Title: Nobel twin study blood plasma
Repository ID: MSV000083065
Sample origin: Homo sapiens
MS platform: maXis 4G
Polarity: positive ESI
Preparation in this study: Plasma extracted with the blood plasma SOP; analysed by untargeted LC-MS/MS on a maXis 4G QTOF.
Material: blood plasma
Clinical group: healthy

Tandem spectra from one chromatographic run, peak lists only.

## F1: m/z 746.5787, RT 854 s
	125.001 10
	184.075 100
	185.078 13
	190.901 5
	241.961 5
	244.973 5
	742.442 10
	743.446 16
	743.583 9
	746.574 19

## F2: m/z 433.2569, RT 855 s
	120.008 8
	170.041 6
	177.162 6
	193.101 6
	194.997 7
	195.105 7
	261.083 8
	409.443 8
	431.354 13
	433.260 100

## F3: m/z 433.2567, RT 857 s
	149.060 6
	202.996 6
	247.244 7
	249.929 6
	253.123 7
	280.902 6
	287.091 6
	375.190 10
	431.278 7
	433.256 100

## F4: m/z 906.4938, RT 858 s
	104.107 20
	146.981 14
	184.991 13
	226.016 15
	270.059 14
	305.984 100
	522.287 16
	741.436 14
	742.442 22
	906.495 78

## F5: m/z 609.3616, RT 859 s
	111.089 2
	163.075 3
	170.059 3
	223.065 3
	271.117 4
	461.322 2
	486.450 2
	552.295 3
	607.114 3
	609.359 100

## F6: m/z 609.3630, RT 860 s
	99.043 3
	155.035 4
	197.081 4
	251.132 3
	271.149 2
	376.160 2
	475.711 2
	537.270 2
	606.590 2
	609.363 100

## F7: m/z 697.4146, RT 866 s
	80.947 3
	82.947 2
	149.138 2
	184.062 3
	190.903 16
	191.898 2
	272.159 2
	287.110 3
	683.957 2
	697.414 100

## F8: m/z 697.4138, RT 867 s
	123.040 3
	190.903 6
	192.900 2
	197.082 3
	227.090 2
	253.151 2
	267.123 3
	651.430 2
	695.401 3
	697.414 100

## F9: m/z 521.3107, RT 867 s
	80.949 3
	190.900 3
	223.024 2
	225.045 2
	299.077 2
	300.068 3
	354.237 2
	481.727 2
	519.354 4
	521.308 100

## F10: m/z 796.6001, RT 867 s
	99.079 4
	124.999 11
	184.074 100
	185.076 16
	190.909 6
	204.097 4
	355.079 5
	792.587 14
	793.577 13
	796.589 20

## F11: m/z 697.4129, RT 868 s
	97.064 3
	190.903 10
	199.057 4
	254.110 3
	271.118 3
	305.167 3
	359.180 3
	375.171 3
	679.571 3
	697.411 100

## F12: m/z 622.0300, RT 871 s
	204.978 6
	227.920 5
	247.934 6
	272.938 5
	284.813 5
	413.969 6
	475.993 5
	540.007 18
	619.413 10
	622.027 100

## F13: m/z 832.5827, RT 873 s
	146.982 49
	184.074 100
	649.519 21
	650.591 17
	829.417 15
	829.493 66
	829.552 22
	830.489 53
	830.558 19
	832.591 52

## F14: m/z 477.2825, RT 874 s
	80.947 23
	82.945 6
	101.077 3
	140.904 6
	180.878 4
	181.085 4
	207.099 4
	309.133 4
	453.964 4
	477.287 100

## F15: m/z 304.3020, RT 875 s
	80.948 20
	91.053 83
	135.041 17
	156.915 13
	162.906 46
	184.891 26
	212.240 73
	220.848 14
	245.082 20
	304.301 100

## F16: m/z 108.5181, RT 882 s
	77.942 16
	78.999 58
	81.034 17
	88.004 68
	89.004 55
	97.010 88
	98.015 90
	104.018 16
	106.015 100
	107.012 18

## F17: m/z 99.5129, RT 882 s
	79.000 16
	79.996 9
	83.997 6
	84.996 3
	88.005 72
	89.002 17
	97.010 100
	98.008 38

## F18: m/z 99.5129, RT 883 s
	79.000 15
	79.998 6
	83.997 4
	88.005 69
	89.003 19
	93.002 2
	97.010 100
	98.008 30

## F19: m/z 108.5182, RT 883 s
	75.945 12
	78.999 23
	87.005 32
	88.005 62
	96.013 13
	97.010 71
	98.014 100
	100.017 12
	106.016 85
	107.017 13

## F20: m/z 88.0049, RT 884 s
	78.997 11
	79.998 5
	84.001 7
	88.005 100

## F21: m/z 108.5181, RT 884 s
	77.999 8
	87.006 26
	88.005 43
	89.005 11
	96.010 22
	97.009 63
	98.014 100
	105.015 7
	106.016 18
	107.014 11

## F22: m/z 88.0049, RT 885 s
	76.934 26
	79.001 42
	79.997 26
	82.000 10
	84.002 10
	84.032 15
	84.948 7
	88.004 100

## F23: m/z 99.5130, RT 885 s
	79.000 15
	79.997 3
	83.997 5
	87.005 3
	88.005 64
	89.003 20
	96.009 2
	97.010 100
	98.007 33

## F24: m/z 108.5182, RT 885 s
	75.002 8
	78.000 10
	86.011 14
	87.005 35
	88.005 59
	89.007 11
	96.011 53
	97.010 46
	98.013 100
	106.015 31

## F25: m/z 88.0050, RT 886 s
	78.000 20
	79.001 36
	79.996 26
	80.036 25
	81.935 8
	82.996 15
	86.010 18
	88.005 100

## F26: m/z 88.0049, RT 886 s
	76.019 62
	79.000 44
	80.939 36
	84.006 53
	84.089 29
	85.029 69
	86.007 52
	88.005 100

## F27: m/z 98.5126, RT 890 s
	77.999 16
	79.000 5
	85.024 2
	86.007 3
	87.005 100
	88.005 13
	88.024 3
	95.013 4
	96.010 82
	97.010 20

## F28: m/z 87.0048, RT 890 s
	76.019 34
	77.003 29
	87.003 100

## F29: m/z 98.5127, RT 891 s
	78.000 14
	82.997 3
	86.007 2
	87.005 100
	88.005 8
	95.013 2
	96.010 77
	97.010 13

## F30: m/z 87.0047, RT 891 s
	77.000 11
	78.000 14
	81.997 23
	84.018 12
	87.005 100

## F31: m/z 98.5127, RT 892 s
	77.999 17
	82.997 3
	86.007 5
	87.005 100
	88.005 6
	95.012 2
	96.010 73
	97.010 12

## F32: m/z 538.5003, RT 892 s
	192.912 9
	232.924 8
	451.497 8
	489.797 9
	498.493 74
	499.003 14
	507.499 100
	508.498 10
	510.004 13
	519.016 13

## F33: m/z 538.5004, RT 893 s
	247.931 7
	348.993 7
	442.474 7
	460.500 7
	490.212 7
	498.495 65
	498.997 15
	507.496 100
	508.005 7
	516.492 9

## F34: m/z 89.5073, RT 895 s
	77.999 14
	79.019 3
	82.998 5
	86.007 4
	87.005 100

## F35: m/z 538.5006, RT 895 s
	95.010 4
	229.923 6
	245.937 5
	247.935 5
	489.489 4
	498.494 69
	498.989 6
	507.499 100
	507.990 8
	508.506 6
